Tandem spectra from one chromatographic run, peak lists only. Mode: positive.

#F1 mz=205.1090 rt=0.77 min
25-100%: 188.0709, 146.0605
0-25%: 118.0651, 189.0741, 117.0581, 159.0918, 115.0533, 144.0813, 132.1026, 170.0610, 190.0776, 119.0697, 160.0797, 163.9429, 142.0652, 143.0720, 147.0637, 116.0605

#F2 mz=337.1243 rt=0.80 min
25-100%: 335.1181, 196.0236, 190.0709, 225.0383, 257.2523

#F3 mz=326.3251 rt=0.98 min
25-100%: 285.2785
0-25%: 267.2667, 303.2921, 286.2811, 149.1306, 137.1293, 268.2678, 97.1006, 229.2178, 111.0806, 215.1989, 95.0816, 187.1709, 125.1315, 133.0984, 138.1339, 249.2570, 285.0037

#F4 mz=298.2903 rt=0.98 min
25-100%: 257.2472, 258.2494
0-25%: 239.2373, 111.1183, 123.1159, 117.0897, 275.2573, 185.1527, 95.0874, 145.1229, 181.1582, 239.1355, 142.9466, 150.0741, 241.2462, 156.1800, 167.1417, 281.1935

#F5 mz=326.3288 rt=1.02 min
25-100%: 285.2792, 286.2820
0-25%: 267.2685, 303.2909, 123.1172, 249.2603, 247.2398, 114.1377, 152.1490, 125.1315, 279.2534, 103.0568, 153.1316, 163.1446, 133.0984, 135.1107, 138.1316, 139.1101

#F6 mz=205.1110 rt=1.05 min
25-100%: 188.0704, 146.0598
0-25%: 189.0722, 118.0651, 143.0689, 159.0920, 115.0543, 117.0583, 130.0659, 91.0533, 170.0606, 144.0798, 160.0889, 127.0589, 129.0696, 188.1078, 96.9577, 166.0640

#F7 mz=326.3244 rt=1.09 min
25-100%: 285.2788, 286.2811, 267.2678
0-25%: 303.2903, 173.1633, 287.2880, 103.0750, 201.1758, 306.0714, 151.1452, 177.1655, 183.0997, 95.0874, 109.0998, 119.8356, 139.1499, 180.1844, 202.1922

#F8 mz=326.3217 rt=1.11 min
25-100%: 285.2773, 286.2833
0-25%: 267.2672, 303.2893, 123.1143, 137.1325, 215.2022, 268.2769, 274.0944, 177.1654, 249.2516, 283.2610, 121.0859, 173.1528, 107.0835, 178.0716, 199.1729, 221.9825

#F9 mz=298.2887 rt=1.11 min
25-100%: 257.2460, 258.2519, 275.2585
0-25%: 239.2373, 240.2405, 123.1202, 276.2655, 259.0472, 105.0381, 264.7614, 125.1404, 225.0976, 107.0856, 228.0033, 110.1041, 111.1158, 125.0892, 178.0981

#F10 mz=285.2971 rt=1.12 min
25-100%: 103.0745, 201.1856, 131.1064, 125.0954, 187.1667, 229.2174, 247.2388, 173.1519, 117.0883, 123.1170, 149.1345, 266.2502, 159.1364, 109.1013, 137.1326, 101.0596, 195.1769, 97.1011

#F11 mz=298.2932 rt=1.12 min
25-100%: 257.2479
0-25%: 275.2562, 258.2464, 239.2382, 276.2558, 117.0927, 97.0989, 141.1600, 109.1031, 127.1515, 112.0823, 123.1137, 181.1545, 96.0885, 145.1227, 280.3075, 130.0925, 228.9831

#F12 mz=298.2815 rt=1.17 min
25-100%: 257.2480, 275.2569
0-25%: 239.2361, 258.2521, 97.1026, 257.2044, 181.0850, 240.2440, 259.2499, 117.0941, 112.9386, 151.1453, 139.1130, 160.9896, 166.9825, 258.0468, 276.2587, 123.1159

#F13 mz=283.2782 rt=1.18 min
25-100%: 103.0776, 243.2307, 267.2682, 113.0971, 245.1311, 177.1649, 267.2324, 245.1965, 95.0836, 129.9633, 196.1821, 207.7913, 247.2455, 266.1512, 97.1006, 155.0863, 209.1908, 121.1018

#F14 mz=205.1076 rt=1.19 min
25-100%: 188.0700
0-25%: 146.0587, 189.0738, 117.0583, 147.0627, 159.0907, 143.0715, 144.0813, 163.9385, 118.0647, 115.0552, 130.0648, 132.0797, 170.0618, 145.0868, 190.0777, 160.0724, 131.0735

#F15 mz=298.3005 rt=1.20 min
25-100%: 257.2469, 275.2576, 258.2493
0-25%: 239.2335, 123.1147, 103.0764, 159.1433, 113.1309, 221.2309, 139.1476, 233.0111, 276.2633, 95.0819, 109.1031, 257.1629, 157.1282, 189.1646, 191.1797

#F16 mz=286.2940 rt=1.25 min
25-100%: 159.1369, 187.1697, 117.0891, 121.1014, 216.9377, 111.0765, 145.1181, 167.1422, 135.1181, 101.0579, 131.1082, 153.1295, 231.0640, 114.1016, 139.1092, 247.2385, 126.0987, 143.1046

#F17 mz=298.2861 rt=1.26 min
25-100%: 257.2474, 239.2360, 258.2546, 275.2563
0-25%: 276.2606, 123.1227, 109.0997, 127.9923, 260.2586, 103.0872, 107.0857, 117.0923, 177.1578, 103.0711, 149.1332, 102.0462, 106.0370, 121.0861

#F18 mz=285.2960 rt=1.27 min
25-100%: 103.0756, 177.1637, 145.1191, 149.1319, 173.1513, 111.0807, 109.1003, 115.0755, 159.1362, 283.1544, 167.1379, 191.1824, 247.2412, 215.1996, 153.1240, 111.1199, 265.2556, 201.1863

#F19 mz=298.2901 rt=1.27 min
25-100%: 257.2472, 275.2584
0-25%: 239.2358, 258.2521, 95.0837, 123.1172, 240.2402, 276.2628, 137.1324, 107.0837, 109.1053, 139.1488, 139.0470, 157.1184, 201.1761, 259.2520, 166.0872, 190.1724

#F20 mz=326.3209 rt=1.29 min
25-100%: 285.2780
0-25%: 303.2872, 267.2679, 137.1279, 286.2803, 233.2115, 125.1367, 247.1336, 249.2580, 215.2016, 265.2515, 123.1170, 284.0313, 124.1195, 110.1042, 169.1967, 201.1900, 266.2486

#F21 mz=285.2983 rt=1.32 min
25-100%: 117.0915, 265.2540, 139.1107, 243.2280, 103.0760, 173.1522, 215.2017, 109.1008, 163.1511, 201.1868, 262.2477, 167.1753, 187.1714, 247.1931, 265.1519, 97.0988, 111.1197, 121.0620

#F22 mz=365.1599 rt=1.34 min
25-100%: 188.0703, 243.1030, 146.0729, 235.1039, 313.8704, 285.2750

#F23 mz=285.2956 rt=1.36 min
25-100%: 215.1992, 177.1725, 195.1755, 187.1701, 135.1144, 117.0908, 201.1837, 126.1010, 155.1377, 168.1470, 125.0982, 139.1089, 149.1329, 229.2175, 111.0798, 173.1545, 267.2614, 101.0597

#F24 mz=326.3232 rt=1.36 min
25-100%: 285.2788, 303.2914
0-25%: 286.2816, 123.1169, 247.2400, 103.0791, 229.2129, 125.0938, 267.2742, 143.1061, 248.2853, 95.0866, 167.1496, 265.0984, 163.1283, 245.9693, 265.2467, 125.0094

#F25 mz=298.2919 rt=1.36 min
25-100%: 257.2478
0-25%: 275.2562, 239.2341, 103.0771, 120.0797, 168.9305, 258.2506, 121.0970, 247.1369, 125.1050, 125.1339, 237.2202, 240.0159, 141.1649, 201.1816, 213.9290, 203.9348, 256.0452

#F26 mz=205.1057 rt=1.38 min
25-100%: 188.0700, 146.0596
0-25%: 118.0661, 115.0548, 189.0747, 117.0569, 144.0792, 159.0912, 143.0722, 170.0598, 132.0808, 147.0627, 130.0647, 190.0809, 133.0848, 141.0585, 145.9287, 155.0542

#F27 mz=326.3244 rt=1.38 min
25-100%: 285.2791, 286.2836, 303.2894
0-25%: 267.2664, 304.2831, 247.2397, 125.1361, 139.1407, 155.1978, 183.2021, 216.2090, 101.0964, 141.1696, 249.2613, 111.1186, 143.1037, 159.1409, 181.1680

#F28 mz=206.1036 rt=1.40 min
25-100%: 188.0699, 146.0589
0-25%: 118.0628, 115.0537, 189.0746, 132.0825, 144.0799, 143.0728, 130.0663, 117.0574, 170.0574, 142.0674, 145.0845, 91.0532, 140.0521, 128.0533, 159.0890, 155.0599

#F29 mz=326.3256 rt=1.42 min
25-100%: 285.2788
0-25%: 286.2840, 267.2670, 303.2861, 149.1360, 287.2897, 268.2690, 167.1779, 304.2893, 97.0985, 141.1601, 209.1894, 95.0875, 137.1334, 145.1228, 173.1530, 201.1844, 266.2552

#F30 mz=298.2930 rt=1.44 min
25-100%: 257.2471, 239.2353
0-25%: 275.2576, 103.0745, 258.2520, 145.1227, 237.2149, 240.2373, 115.1082, 296.1635, 117.0986, 257.1852, 219.2128, 276.2651, 238.9020, 111.1141, 183.1374, 253.9243

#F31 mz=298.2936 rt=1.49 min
25-100%: 257.2470
0-25%: 258.2523, 239.2319, 275.2571, 127.1479, 159.1358, 98.1083, 103.0790, 234.1597, 95.0855, 111.1152, 161.1208, 240.2592, 141.1246, 187.1674, 107.0815, 109.0366, 137.0612

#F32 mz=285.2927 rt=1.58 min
25-100%: 139.1117, 229.2150, 117.0906, 223.2019, 121.1014, 131.1060, 135.1147, 163.0724, 226.1491, 125.0987, 205.1802, 195.1783, 268.2573, 207.1700, 125.1305, 129.0912, 183.0992, 187.1685

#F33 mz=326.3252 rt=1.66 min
25-100%: 285.2784
0-25%: 303.2910, 286.2776, 123.1143, 215.2016, 267.2654, 125.1316, 247.2431, 201.1844, 169.1967, 226.0774, 111.1189, 277.9427, 285.1752, 109.1052, 117.0963, 149.1307, 207.2072

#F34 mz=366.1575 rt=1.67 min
25-100%: 311.0939

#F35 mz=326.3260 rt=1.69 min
25-100%: 285.2786, 303.2889
0-25%: 286.2831, 267.2660, 304.2925, 95.0855, 123.1167, 97.1020, 109.1010, 247.2435, 249.2542, 187.0052, 288.3095, 167.1856, 103.0741, 147.0789, 263.9084, 295.0869

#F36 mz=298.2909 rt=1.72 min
25-100%: 257.2482
0-25%: 258.2500, 239.2365, 275.2566, 283.1776, 276.2606, 101.0624, 259.2542, 131.1105, 177.0862, 275.0269, 167.1419, 109.1016, 195.1699, 95.0875, 103.0750, 111.1191, 137.1288

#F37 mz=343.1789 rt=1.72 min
25-100%: 163.0760, 164.0777, 105.0334
0-25%: 183.0965, 181.0770, 113.0611, 142.1160, 325.0957, 111.0827, 136.0738, 143.0680, 163.8884, 262.0351, 341.2763, 165.0523, 327.0433

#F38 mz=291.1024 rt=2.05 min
25-100%: 139.0381, 123.0450, 165.0552, 207.0669
0-25%: 251.0808, 147.0448, 233.0697, 115.0550, 140.0417, 95.0487, 161.0617, 163.0375, 151.0380, 249.0732, 269.1209, 289.2909, 135.0415, 164.0462

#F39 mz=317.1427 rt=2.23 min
25-100%: 171.0977, 149.0603
0-25%: 209.0806, 281.1040, 172.1004, 227.0911, 263.0923, 150.0590, 163.0396, 106.0371, 178.0622, 181.0853, 194.0524, 195.0613, 197.0798, 201.1254, 144.9697, 155.0420

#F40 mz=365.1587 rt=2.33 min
25-100%: 167.0725, 363.1559, 311.0586, 331.1928, 243.1072, 163.0698, 195.1031, 137.0565, 276.0664, 163.0368, 236.1456, 272.9897, 123.0475, 178.0266, 179.0707, 228.1686, 274.0781, 340.8650

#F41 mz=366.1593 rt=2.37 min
25-100%: 117.0576, 323.1346, 105.0709, 173.1270, 244.0827, 249.0221, 290.1219, 151.1137, 301.1390, 120.0775, 189.0910, 199.0976, 219.2101, 229.9201, 348.9961

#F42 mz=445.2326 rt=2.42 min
25-100%: 265.1439
0-25%: 247.1327, 266.1465, 193.0853, 429.2556, 143.0886, 274.8787, 149.0627, 235.1328, 91.0541, 121.1014, 129.0727, 135.0818, 149.0978, 128.0620, 206.1325, 248.1317, 273.0490

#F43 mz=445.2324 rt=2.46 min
25-100%: 265.1432, 247.1338
0-25%: 266.1480, 217.1249, 229.1218, 123.0807, 159.0757, 119.0818, 261.1093, 204.0626, 156.0908, 193.0845, 183.1134, 147.1104, 236.1332, 169.0804, 195.0839, 199.1144

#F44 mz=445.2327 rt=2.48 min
25-100%: 265.1436, 247.1314
0-25%: 266.1463, 217.1216, 142.0757, 121.0664, 271.2188, 169.1010, 98.9747, 117.0714, 319.1190, 105.0708, 148.0813, 162.0939, 167.0570, 239.1634, 353.1194, 443.0734

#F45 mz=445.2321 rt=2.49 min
25-100%: 265.1428, 247.1331
0-25%: 266.1449, 248.1382, 145.1006, 147.0793, 159.0798, 171.0806, 187.1119, 217.1216, 235.1340, 119.0835, 95.0836, 411.2090, 135.0761, 111.0429, 130.0790, 183.1197

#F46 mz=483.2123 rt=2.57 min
25-100%: 480.4961, 183.0677, 327.1136, 283.1443, 159.1183, 161.0603, 179.0895, 190.9655, 281.1373, 182.0791, 238.1408, 245.0442, 254.1432, 267.0702, 292.1198, 297.1053, 137.0616, 253.0851

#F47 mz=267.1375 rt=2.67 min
25-100%: 249.1106
0-25%: 219.1022, 265.1413, 115.0523, 128.0613, 187.0744, 205.0841, 203.0726, 250.1124, 157.0671, 171.0440, 164.0870, 174.0637, 117.0748, 191.0699, 149.0943, 173.0626, 234.7413

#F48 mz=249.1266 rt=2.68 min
25-100%: 231.1015, 128.0643, 188.0766, 189.0914, 141.0698, 227.1100, 204.0768, 114.0506, 142.0766, 195.1422, 159.0005, 160.0828, 233.1115, 115.0537, 131.0800, 140.0804, 155.0607, 161.0603

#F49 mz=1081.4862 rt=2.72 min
25-100%: 605.2182, 607.2249, 606.2206
0-25%: 249.1149, 267.1230, 219.1047, 250.1148, 591.2147, 499.1851, 604.6725, 572.1990, 141.0679, 463.0847, 840.8093, 268.1258, 308.1795, 575.2160, 372.1423

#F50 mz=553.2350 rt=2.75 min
25-100%: 337.1060
0-25%: 239.0892, 338.1076, 236.9671, 187.1276, 239.1297, 257.9193, 536.1474, 120.0862, 297.1397, 339.1162, 153.0579, 311.1241, 140.0498, 344.1031, 427.6959, 181.0523, 200.0526

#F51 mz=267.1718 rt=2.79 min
25-100%: 265.1394, 265.1026
0-25%: 191.1827, 137.0916, 227.0891, 133.0688, 144.0543, 106.0452, 122.0309, 129.0562, 165.0256, 234.0991, 257.0899, 135.1178, 173.0642, 181.0531, 191.1057, 194.0966

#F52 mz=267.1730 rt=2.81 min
25-100%: 265.1422, 265.1066, 249.1125, 231.1434, 183.0569, 191.1017, 91.0530, 99.0420, 151.0354, 155.1087, 234.1173, 147.1128, 163.1055, 233.1145, 247.1244
0-25%: 107.0857, 123.0785, 127.1144

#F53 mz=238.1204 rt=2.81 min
25-100%: 120.0821, 163.0725, 192.1010, 123.1116, 166.0822, 223.1336, 140.0051, 167.0957, 121.0883, 93.0705, 109.1032, 145.0989, 89.0580, 103.0539, 155.0567, 175.0734, 193.1039

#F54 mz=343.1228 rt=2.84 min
25-100%: 181.0494, 163.0756
0-25%: 105.0331, 325.0948, 199.0600, 140.0475, 155.0691, 106.0377, 125.0241, 182.0511, 108.0217, 145.0481, 326.0925, 110.0731, 153.0530, 152.9866, 245.0816, 123.0093

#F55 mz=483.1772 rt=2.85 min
25-100%: 181.0491, 199.0619
0-25%: 343.1001, 151.0363, 140.0471, 231.0686, 182.0529, 283.0834, 138.0314, 137.0595, 417.0929, 221.0803, 225.1114, 325.0846, 326.0882, 153.0515, 241.1077, 307.1372

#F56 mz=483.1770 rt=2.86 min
25-100%: 181.0499
0-25%: 231.0609, 199.0582, 343.1060, 151.0370, 153.0531, 283.1511, 182.0515, 249.0723, 283.0794, 239.0903, 481.2503, 250.0867, 481.1865, 106.9952, 184.0670, 344.1005, 207.0660

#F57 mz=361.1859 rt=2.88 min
25-100%: 163.0757, 167.0697, 105.0322
0-25%: 181.0874, 164.0774, 189.0949, 343.1544, 162.0647, 311.1284, 106.0370, 317.1354, 329.1337, 283.1361, 313.1086, 121.0642, 221.0566, 285.1135, 184.0508

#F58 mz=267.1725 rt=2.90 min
25-100%: 249.1124, 265.1417, 249.1518
0-25%: 99.0467, 128.0621, 115.0546, 121.0643, 214.0804, 116.0081, 104.1132, 219.0777, 115.0337, 127.0741, 204.0771, 149.0434, 159.1184, 225.0473, 150.1255

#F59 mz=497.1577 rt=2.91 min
25-100%: 181.0493
0-25%: 343.1039, 199.0609, 337.1039, 325.0921, 153.0544, 182.0509, 338.1079, 344.1083, 259.1117, 279.1373, 108.0210, 273.0721, 295.7227, 467.7345, 241.0717, 324.7376, 392.1528

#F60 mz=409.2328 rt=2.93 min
25-100%: 247.0849, 265.0949, 113.0252
0-25%: 185.1160, 248.0877, 122.0419, 131.0354, 149.0467, 219.0903, 177.0520, 187.0352, 111.0115, 127.0046, 193.0815, 207.0614, 100.9866, 147.0284, 389.1311

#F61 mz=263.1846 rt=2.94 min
25-100%: 182.1063
0-25%: 227.1630, 219.0920, 235.0622, 163.0278, 175.0625, 119.0535, 261.1352, 145.0176, 261.1075, 183.1067, 217.0560, 201.0822, 232.0419, 154.0779, 137.1008, 180.1179, 112.0277

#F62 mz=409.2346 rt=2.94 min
25-100%: 247.0858, 265.0969
0-25%: 363.2145, 129.0207, 157.0507, 283.1007, 251.2261, 111.0094, 133.0664, 193.0716, 175.0658, 131.0832, 147.0356, 357.1433, 131.0370, 167.0660, 175.1128, 189.0990

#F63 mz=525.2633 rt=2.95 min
25-100%: 137.0596, 327.1600, 365.1368, 345.1709, 103.0536, 295.1350
0-25%: 346.1841, 163.0734, 203.1071, 133.0636, 181.0492, 328.1618, 199.0581, 145.0662, 189.0939, 221.1144, 122.0390, 219.1029

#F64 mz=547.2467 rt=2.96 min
25-100%: 327.1628, 307.1439, 129.0245, 351.1756, 462.6527, 226.0534, 137.0589, 269.0622, 319.1439, 340.0508, 407.0515, 442.7512, 209.1549, 221.0920, 315.0548, 465.1621, 155.9045, 183.0487

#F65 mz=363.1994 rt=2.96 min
25-100%: 137.0596, 295.1346, 163.0748
0-25%: 151.0738, 115.0528, 327.1584, 291.0966, 158.9979, 164.0786, 203.1067, 133.0621, 105.0334, 282.0922, 263.1127, 283.0920, 117.0738, 160.9997, 187.0976

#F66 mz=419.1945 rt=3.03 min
25-100%: 205.0869, 217.0867, 235.0961, 401.1583, 115.0532, 167.0697, 145.0634
0-25%: 117.0689, 190.0599, 265.1053, 383.1485, 156.0567, 203.0651, 236.0975, 384.1472, 331.1154, 129.0697, 206.0905

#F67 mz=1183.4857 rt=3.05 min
25-100%: 603.2061, 604.2062
0-25%: 605.2085, 441.1514, 205.0833, 265.1075, 420.1744, 419.1654, 401.1559, 247.0962, 599.2559, 425.1203, 588.1745

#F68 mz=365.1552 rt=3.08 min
25-100%: 363.1481, 243.0977, 259.0967, 363.1796, 329.1881, 362.2111, 211.0946, 233.0538, 239.1420, 249.1884, 283.1543, 319.0837, 104.9832, 199.1003, 208.0954, 267.1904, 363.1891, 122.9991

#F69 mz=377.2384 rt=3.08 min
25-100%: 189.1127, 248.1396, 171.1009
0-25%: 150.0674, 125.0977, 97.1019, 181.0450, 190.1130, 179.0659, 191.1029, 293.2116, 105.0688, 174.0673, 186.1200, 189.0537, 375.1970, 91.0447, 153.0850

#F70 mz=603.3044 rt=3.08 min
25-100%: 415.1645, 227.0590, 245.0681, 209.0466
0-25%: 416.1631, 263.0804, 210.0515, 228.0700, 153.0202, 215.0575, 246.0675, 353.1420, 321.1326, 408.8226, 359.1075, 433.1723, 165.0212, 203.0726

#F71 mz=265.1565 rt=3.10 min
25-100%: 209.1183, 249.1442, 173.0568, 121.1007, 207.0997, 205.0872, 147.0452, 192.1101, 222.1101, 105.0300, 109.0657, 190.0649, 199.1479, 219.0805, 235.0337, 201.1308, 263.1241, 95.0875

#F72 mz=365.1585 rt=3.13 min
25-100%: 363.1891, 189.0745, 307.0813, 362.2186, 189.1206, 112.0782, 127.0785, 282.0663, 105.0321, 257.1216, 228.1327, 285.2726, 320.3385, 363.6541, 98.9866, 173.0955, 187.1167, 228.0757

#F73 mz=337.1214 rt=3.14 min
25-100%: 335.1781, 297.0643, 320.1464, 187.0297, 93.0704, 121.1014, 158.9904, 185.1150, 201.0068, 277.2141, 304.1270, 277.0951

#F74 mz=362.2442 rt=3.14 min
25-100%: 163.0741, 164.0804, 199.1261
0-25%: 164.0997, 343.1619, 193.1311, 250.0867, 358.9793, 153.0899, 163.1080, 318.2000, 109.1010, 340.2195, 344.1252, 105.0364, 159.0707, 106.0349, 168.1098

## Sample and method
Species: Homo sapiens
Mass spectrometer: maXis
Preparation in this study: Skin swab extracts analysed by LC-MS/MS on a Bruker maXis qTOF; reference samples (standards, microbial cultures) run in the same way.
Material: skin swab
Title: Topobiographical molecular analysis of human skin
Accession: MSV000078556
